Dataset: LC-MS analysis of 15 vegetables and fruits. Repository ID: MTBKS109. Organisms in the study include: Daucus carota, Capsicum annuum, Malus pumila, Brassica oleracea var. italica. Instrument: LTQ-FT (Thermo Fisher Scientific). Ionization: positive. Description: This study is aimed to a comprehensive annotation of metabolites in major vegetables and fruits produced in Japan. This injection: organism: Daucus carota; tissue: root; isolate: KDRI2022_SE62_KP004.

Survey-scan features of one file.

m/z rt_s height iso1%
694.633 5975 1.1e4 -
391.284 5975 9.9e3 -
1038.868 5975 9.3e3 -
392.226 5975 7.9e3 -
372.329 5978 5.5e4 34
657.567 5978 4.8e4 53
675.748 5978 4.7e4 -
673.219 5978 4.3e4 -
556.441 5978 4.1e4 -
286.217 5978 3.8e4 -
494.378 5978 3.1e4 -
428.338 5978 2.4e4 -
310.310 5978 2.0e4 -
684.614 5978 1.8e4 -
756.571 5978 1.6e4 -
847.063 5978 1.5e4 -
674.591 5978 1.4e4 -
430.315 5978 1.4e4 -
539.417 5978 1.1e4 -
747.516 5978 9.7e3 -
675.581 5982 1.3e4 -
267.269 5982 1.2e4 -
227.179 5982 1.1e4 -
653.487 5982 8.5e3 -
283.263 5986 1.1e4 -
468.283 5986 6.3e3 -
685.205 5990 2.4e4 -
495.390 5998 2.0e4 -
337.274 5998 1.5e4 -
263.237 5998 7.4e3 -
649.559 6002 5.7e4 -
512.417 6002 4.6e4 27
961.845 6002 3.4e4 56
355.285 6002 3.4e4 25
533.346 6006 1.4e4 -
281.248 6006 6.1e3 -
328.321 6010 9.8e3 -
366.240 6010 8.9e3 -
687.202 6010 8.4e3 -
709.518 6010 7.8e3 -
468.390 6014 6.3e4 28
451.364 6014 2.2e4 -
489.319 6014 1.7e4 -
1086.336 6014 8.9e3 -
680.484 6017 1.6e4 -
473.343 6017 1.1e4 -
350.267 6017 1.0e4 -
482.264 6017 8.4e3 -
450.272 6017 6.1e3 -
488.267 6021 5.9e3 -
424.364 6026 5.0e4 -
407.336 6026 3.4e4 -
438.379 6026 1.9e4 -
468.281 6026 8.7e3 -
653.503 6026 7.4e3 -
394.243 6026 6.2e3 -
676.377 6029 1.0e4 -
671.546 6029 8.9e3 -
363.311 6033 5.1e4 -
380.337 6033 3.9e4 -
834.616 6033 2.3e4 -
385.292 6033 1.5e4 -
843.093 6036 2.4e4 -
394.352 6036 2.2e4 -
658.516 6036 2.1e4 -
319.284 6039 3.9e4 -
336.311 6039 2.4e4 -
249.206 6039 2.2e4 -
1076.302 6039 1.9e4 62
790.594 6039 1.5e4 -
398.237 6039 9.0e3 -
392.228 6039 7.4e3 -
424.253 6039 5.6e3 -
614.486 6042 2.7e4 -
350.326 6042 1.9e4 -
524.307 6042 9.5e3 -
466.260 6042 8.8e3 -
500.274 6042 8.4e3 -
312.361 6042 6.0e3 -
649.559 6045 2.3e4 -
364.342 6045 9.4e3 -
500.269 6045 6.9e3 -
426.292 6045 6.5e3 -
1073.312 6048 5.3e4 99
407.280 6048 4.2e4 -
671.962 6048 2.4e4 -
686.202 6048 2.1e4 -
959.663 6048 1.4e4 -
408.278 6048 1.3e4 -
484.277 6048 1.1e4 -
424.306 6048 1.1e4 -
510.289 6048 1.0e4 -
657.559 6048 9.5e3 -
570.459 6055 3.4e4 40
702.538 6055 1.5e4 -
591.390 6055 1.0e4 -
1088.323 6055 9.3e3 -
624.199 6059 2.0e4 64
336.324 6059 1.2e4 -
594.158 6059 9.3e3 -
